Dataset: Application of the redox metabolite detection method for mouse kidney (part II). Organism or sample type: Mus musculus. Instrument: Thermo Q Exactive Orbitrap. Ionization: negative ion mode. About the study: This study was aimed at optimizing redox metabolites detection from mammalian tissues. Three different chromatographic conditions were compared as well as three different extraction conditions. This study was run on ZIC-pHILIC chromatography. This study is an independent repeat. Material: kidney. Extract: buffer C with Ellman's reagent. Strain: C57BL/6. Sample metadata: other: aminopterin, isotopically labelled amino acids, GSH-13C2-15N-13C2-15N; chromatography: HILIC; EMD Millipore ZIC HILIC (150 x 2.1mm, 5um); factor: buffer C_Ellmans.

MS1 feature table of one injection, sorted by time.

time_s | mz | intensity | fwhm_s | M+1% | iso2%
488 | 108.992 | 3.8e5 | 16 | - | -
488 | 365.054 | 3.1e5 | 10 | - | -
488 | 229.997 | 3.1e5 | 20 | - | -
488 | 239.004 | 2.8e5 | 13 | - | -
488 | 319.999 | 2.7e5 | 3 | - | -
488 | 353.054 | 2.7e5 | 9 | - | -
488 | 340.969 | 2.6e5 | 10 | - | -
488 | 463.012 | 2.5e5 | 23 | - | -
488 | 462.005 | 2.4e5 | 13 | - | -
488 | 301.104 | 2.2e5 | 6 | - | -
488 | 231.955 | 2.2e5 | 9 | - | -
488 | 70.557 | 2.2e5 | 16 | - | -
488 | 228.009 | 2.1e5 | 26 | - | -
488 | 389.066 | 2.1e5 | 4 | - | -
488 | 259.130 | 1.9e5 | 9 | - | -
488 | 620.065 | 1.9e5 | 14 | - | -
488 | 288.041 | 1.7e5 | 3 | - | -
488 | 372.911 | 1.7e5 | 18 | - | -
488 | 171.103 | 1.6e5 | 38 | - | -
488 | 672.944 | 1.6e5 | 12 | - | -
488 | 114.031 | 1.5e5 | 15 | - | -
488 | 352.056 | 1.3e5 | 3 | - | -
488 | 292.039 | 1.3e5 | 4 | - | -
488 | 396.932 | 1.3e5 | 15 | - | -
488 | 297.047 | 1.2e5 | 6 | - | -
488 | 76.003 | 1.2e5 | 7 | - | -
488 | 461.014 | 1.2e5 | 7 | - | -
488 | 249.025 | 1.1e5 | 4 | - | -
488 | 435.055 | 1.1e5 | 3 | - | -
488 | 294.994 | 1.0e5 | 15 | - | -
488 | 367.015 | 9.8e4 | 3 | - | -
488 | 257.078 | 9.8e4 | 6 | - | -
490 | 341.147 | 6.2e5 | 13 | - | -
490 | 112.988 | 2.9e5 | 10 | - | -
490 | 326.099 | 1.3e5 | 4 | - | -
490 | 107.991 | 1.2e5 | 10 | - | -
491 | 323.043 | 1.3e5 | 12 | - | -
491 | 157.992 | 3.0e5 | 10 | - | -
491 | 145.008 | 2.9e5 | 13 | - | -
491 | 317.016 | 2.4e5 | 13 | - | -
491 | 678.957 | 2.4e5 | 14 | 30 | -
491 | 386.140 | 1.5e5 | 12 | - | -
491 | 235.170 | 1.5e5 | 6 | - | -
491 | 491.007 | 1.2e5 | 12 | - | -
491 | 247.047 | 1.2e5 | 9 | - | -
491 | 585.024 | 9.7e4 | 12 | - | -
493 | 507.002 | 2.8e5 | 7 | 22 | -
493 | 198.986 | 2.5e5 | 10 | - | -
493 | 324.099 | 2.1e5 | 15 | - | -
493 | 372.949 | 1.6e5 | 12 | - | -
493 | 222.992 | 1.1e5 | 18 | - | -
494 | 309.916 | 1.9e5 | 18 | - | -
494 | 115.004 | 1.1e6 | 21 | - | -
494 | 325.095 | 8.1e5 | 15 | - | -
494 | 144.007 | 6.7e5 | 22 | - | -
494 | 312.168 | 2.2e5 | 14 | - | -
494 | 316.068 | 1.8e5 | 10 | - | -
494 | 129.056 | 1.5e5 | 35 | - | -
494 | 391.065 | 1.4e5 | 12 | - | -
494 | 125.900 | 1.3e5 | 9 | - | -
494 | 94.993 | 1.0e5 | 19 | - | -
494 | 437.071 | 9.9e4 | 9 | - | -
494 | 285.062 | 9.8e4 | 12 | - | -
496 | 291.036 | 8.5e5 | 17 | - | -
496 | 134.047 | 3.7e5 | 19 | - | -
496 | 145.020 | 3.5e5 | 9 | - | -
496 | 437.026 | 2.5e5 | 11 | - | -
496 | 341.093 | 1.8e5 | 14 | 20 | -
496 | 241.217 | 1.6e5 | 9 | - | -
496 | 371.047 | 1.6e5 | 18 | - | -
496 | 381.032 | 1.5e5 | 12 | 24 | -
496 | 253.093 | 1.2e5 | 11 | - | -
496 | 179.019 | 1.2e5 | 12 | - | -
496 | 348.124 | 1.2e5 | 11 | - | -
496 | 313.057 | 1.2e5 | 9 | - | -
496 | 355.106 | 1.0e5 | 15 | - | -
496 | 391.033 | 1.0e5 | 13 | - | -
497 | 399.096 | 1.4e5 | 12 | 7 | -
497 | 112.988 | 3.1e5 | 6 | - | -
497 | 274.130 | 2.5e5 | 13 | 20 | -
499 | 273.109 | 3.1e5 | 15 | 17 | -
499 | 145.008 | 2.4e5 | 6 | - | -
499 | 594.063 | 1.3e5 | 12 | 25 | -
500 | 381.085 | 6.6e5 | 17 | 15 | 2
500 | 664.120 | 1.8e5 | 15 | - | -
500 | 217.048 | 9.4e5 | 21 | - | -
500 | 161.009 | 6.3e5 | 50 | - | -
500 | 372.124 | 3.9e5 | 13 | 16 | 10
500 | 218.031 | 3.2e5 | 51 | - | -
500 | 315.396 | 2.1e5 | 13 | - | -
500 | 380.089 | 1.8e5 | 12 | - | -
500 | 335.079 | 1.8e5 | 7 | - | -
500 | 151.004 | 1.7e5 | 9 | - | -
500 | 303.120 | 1.7e5 | 12 | - | -
502 | 290.991 | 1.3e5 | 28 | - | -
503 | 111.009 | 8.4e5 | 93 | - | -
503 | 112.988 | 4.6e5 | 6 | - | -
503 | 203.054 | 3.8e5 | 15 | - | -
503 | 319.031 | 3.2e5 | 15 | - | -
503 | 145.021 | 2.1e5 | 9 | - | -
